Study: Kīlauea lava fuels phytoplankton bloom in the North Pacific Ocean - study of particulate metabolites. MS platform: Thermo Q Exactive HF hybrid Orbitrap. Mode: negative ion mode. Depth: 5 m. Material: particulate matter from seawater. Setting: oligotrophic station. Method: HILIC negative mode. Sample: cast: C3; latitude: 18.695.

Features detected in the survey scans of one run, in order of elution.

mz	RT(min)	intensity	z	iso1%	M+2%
130.0274	11.24	4.1e4	-	-	-
78.9657	11.25	4.6e4	-	-	-
167.9282	11.25	4.2e4	-	-	-
208.9407	11.27	2.2e5	-	-	-
61.0092	11.27	7.8e4	-	-	-
118.0404	11.27	6.0e4	-	-	-
222.9698	11.27	4.7e4	-	-	-
190.9000	11.27	4.7e4	-	-	-
85.0283	11.27	3.7e4	-	-	-
178.9448	11.29	1.2e5	-	-	-
404.5594	11.29	7.3e4	-	-	-
60.9738	11.29	6.1e4	-	-	-
117.9277	11.29	4.4e4	-	-	-
242.8852	11.29	2.9e4	-	-	-
107.0352	11.30	2.3e5	-	-	-
109.0397	11.30	1.0e5	-	-	-
94.9631	11.30	7.5e4	-	-	-
89.0233	11.30	7.1e4	-	-	-
214.7830	11.30	4.2e4	-	-	-
233.1547	11.30	3.5e4	-	-	-
193.9729	11.32	5.1e4	-	-	-
136.9786	11.32	4.6e4	-	-	-
264.9431	11.32	4.5e4	-	-	-
176.8168	11.33	1.5e5	-	-	-
214.0798	11.33	1.3e5	-	-	-
136.9314	11.33	3.9e4	-	-	-
61.1145	11.35	1.9e5	-	-	-
60.8704	11.35	1.7e5	-	-	-
129.0548	11.35	5.5e4	-	-	-
311.8973	11.35	4.7e4	-	-	-
212.9356	11.35	4.4e4	-	-	-
156.9959	11.35	4.3e4	-	-	-
237.1246	11.36	1.4e5	-	-	-
60.9570	11.36	8.8e4	-	-	-
346.0564	11.36	5.9e4	-	-	-
188.9030	11.36	4.5e4	-	-	-
283.6296	11.36	4.2e4	-	-	-
218.9698	11.38	6.5e4	-	-	-
173.9658	11.38	4.1e4	-	-	-
61.0269	11.40	1.2e5	-	-	-
98.0236	11.40	5.7e4	-	-	-
114.9352	11.41	2.4e5	-	-	-
60.9740	11.41	6.8e4	-	-	-
138.0317	11.41	6.5e4	-	-	-
172.9337	11.41	3.7e4	-	-	-
212.8721	11.41	3.6e4	-	-	-
130.9827	11.43	7.4e4	-	-	-
101.0233	11.43	7.2e4	-	-	-
61.0097	11.43	5.4e4	-	-	-
230.9549	11.43	4.3e4	-	-	-
61.1145	11.44	2.4e5	-	-	-
60.8695	11.44	2.4e5	-	-	-
154.9466	11.44	1.1e5	-	-	-
78.9657	11.44	7.2e4	-	-	-
61.0099	11.46	7.5e4	-	-	-
208.9496	11.46	5.9e4	-	-	-
138.8593	11.47	1.8e5	-	-	-
257.9394	11.47	1.7e5	-	-	-
210.9316	11.47	1.3e5	-	-	-
154.9463	11.47	9.3e4	-	-	-
94.9240	11.47	8.5e4	-	-	-
196.0646	11.47	4.3e4	-	-	-
185.9809	11.49	8.3e4	-	-	-
227.7482	11.49	8.1e4	-	-	-
76.9969	11.49	4.6e4	-	-	-
106.0399	11.50	2.9e5	-	-	-
191.0557	11.50	1.2e5	-	-	-
185.0413	11.50	8.5e4	-	-	-
128.0342	11.50	8.0e4	-	-	-
175.0306	11.50	7.0e4	-	-	-
203.0077	11.50	6.2e4	-	-	-
96.9837	11.50	6.1e4	-	-	-
172.9573	11.52	2.4e5	-	-	-
168.0146	11.52	1.5e5	-	-	-
153.9476	11.52	1.1e5	-	-	-
170.9963	11.52	1.0e5	-	-	-
243.0325	11.52	6.3e4	-	-	-
239.1402	11.52	5.1e4	-	-	-
187.9783	11.52	4.3e4	-	-	-
96.9764	11.54	2.0e5	-	-	-
194.9055	11.54	1.9e5	-	-	-
127.0503	11.54	1.4e5	-	-	-
241.0119	11.54	8.9e4	-	-	-
103.0390	11.54	6.3e4	-	-	-
157.0502	11.54	4.7e4	-	-	-
82.9530	11.54	4.1e4	-	-	-
289.0421	11.57	2.1e5	-	-	-
61.0031	11.57	1.8e5	-	-	-
327.0160	11.57	6.8e4	-	-	-
159.0657	11.57	6.5e4	-	-	-
307.0527	11.57	5.6e4	-	-	-
117.9277	11.57	4.8e4	-	-	-
107.0352	11.58	1.8e5	-	-	-
325.0187	11.58	1.3e5	-	-	-
321.0499	11.58	1.1e5	-	-	-
280.1042	11.58	9.3e4	-	-	-
347.0328	11.58	6.7e4	-	-	-
114.9007	11.58	6.2e4	-	-	-
433.0760	11.60	1.4e5	-	-	-
154.9467	11.60	1.3e5	-	-	-
411.0961	11.60	1.0e5	-	-	-
377.0862	11.61	1.2e5	-	-	-
60.9571	11.61	1.0e5	-	-	-
85.0283	11.61	1.0e5	-	-	-
109.0397	11.61	8.5e4	-	-	-
252.8843	11.61	8.0e4	-	-	-
129.0912	11.61	7.0e4	-	-	-
355.1541	11.61	6.7e4	-	-	-
136.9571	11.61	6.0e4	-	-	-
131.0453	11.63	1.1e5	-	-	-
435.0742	11.63	1.0e5	-	-	-
60.9666	11.63	8.0e4	-	-	-
134.9597	11.64	3.5e5	-	-	-
331.1153	11.64	2.9e5	-	-	-
375.1191	11.64	2.7e5	-	-	-
114.9352	11.64	2.7e5	-	-	-
61.1146	11.64	2.6e5	-	-	-
60.8707	11.64	2.1e5	-	-	-
287.1254	11.64	1.8e5	-	-	-
399.1555	11.64	1.5e5	-	-	-
254.8824	11.64	1.2e5	-	-	-
61.0169	11.64	1.1e5	-	-	-
227.7505	11.64	8.0e4	-	-	-
433.1097	11.64	5.4e4	-	-	-
147.0291	11.64	4.1e4	-	-	-
341.1094	11.66	2.1e5	-	-	-
214.0806	11.66	1.9e5	-	-	-
388.1232	11.66	1.8e5	-	-	-
166.0285	11.66	8.9e4	-	-	-
178.0365	11.66	8.2e4	-	-	-
390.1200	11.66	7.1e4	-	-	-
82.9530	11.66	5.3e4	-	-	-
129.0184	11.67	2.4e5	-	-	-
61.0269	11.67	1.4e5	-	-	-
61.0093	11.69	7.1e4	-	-	-
226.9158	11.69	6.9e4	-	-	-
283.6296	11.69	5.0e4	-	-	-
116.9490	11.71	6.1e4	-	-	-
112.9982	11.71	4.8e4	-	-	-
135.9603	11.71	4.6e4	-	-	-
152.9704	11.72	1.0e5	-	-	-
124.0064	11.72	5.3e4	-	-	-
134.8937	11.74	3.0e5	-	-	-
180.9421	11.74	8.9e4	-	-	-
98.0237	11.74	5.4e4	-	-	-
77.9685	11.75	7.1e4	-	-	-
88.0393	11.77	7.9e4	-	-	-
228.0701	11.77	7.2e4	-	-	-
212.8721	11.77	4.0e4	-	-	-
121.0285	11.78	2.8e5	-	-	-
207.9531	11.78	7.1e4	-	-	-
114.9007	11.78	6.1e4	-	-	-
95.9791	11.80	3.2e5	-	-	-
89.0233	11.80	6.3e4	-	-	-
60.9790	11.81	8.4e4	-	-	-
169.9166	11.83	5.7e4	-	-	-
312.8972	11.83	5.2e4	-	-	-
61.1145	11.84	2.5e5	-	-	-
60.9566	11.84	1.4e5	-	-	-
61.0359	11.84	1.1e5	-	-	-
101.0233	11.84	6.7e4	-	-	-
145.0510	11.86	8.1e4	-	-	-
284.2681	11.86	6.3e4	-	-	-
109.0397	11.87	1.4e5	-	-	-
61.0169	11.87	9.5e4	-	-	-
150.9374	11.87	5.1e4	-	-	-
136.9785	11.89	8.0e4	-	-	-
104.0342	11.89	6.3e4	-	-	-
230.9547	11.89	5.8e4	-	-	-
250.9631	11.89	5.1e4	-	-	-
107.0352	11.90	2.3e5	-	-	-
132.0557	11.90	1.4e5	-	-	-
91.0290	11.90	7.7e4	-	-	-
130.0402	11.92	7.8e4	-	-	-
131.0353	11.92	6.6e4	-	-	-
76.9969	11.92	6.1e4	-	-	-
348.8809	11.92	5.9e4	-	-	-
118.0403	11.92	5.8e4	-	-	-
136.9570	11.93	6.9e4	-	-	-
129.0548	11.93	6.7e4	-	-	-
194.9696	11.93	4.8e4	-	-	-
116.9490	11.95	4.7e4	-	-	-
61.1146	11.97	3.1e5	-	-	-
154.9461	11.98	1.2e5	-	-	-
103.0390	12.00	8.7e4	-	-	-
61.0083	12.00	7.0e4	-	-	-
74.0236	12.01	2.8e5	-	-	-
147.0291	12.01	5.1e4	-	-	-
132.8855	12.01	4.2e4	-	-	-
174.8892	12.03	2.9e5	-	-	-
312.8973	12.03	7.9e4	-	-	-
154.9469	12.03	7.6e4	-	-	-
256.2365	12.04	7.5e4	-	-	-
138.0188	12.04	7.1e4	-	-	-
134.9850	12.04	6.1e4	-	-	-
115.0754	12.06	1.9e5	-	-	-
135.9818	12.06	1.1e5	-	-	-
136.9571	12.06	4.9e4	-	-	-
226.9160	12.06	4.6e4	-	-	-
61.0270	12.07	1.2e5	-	-	-
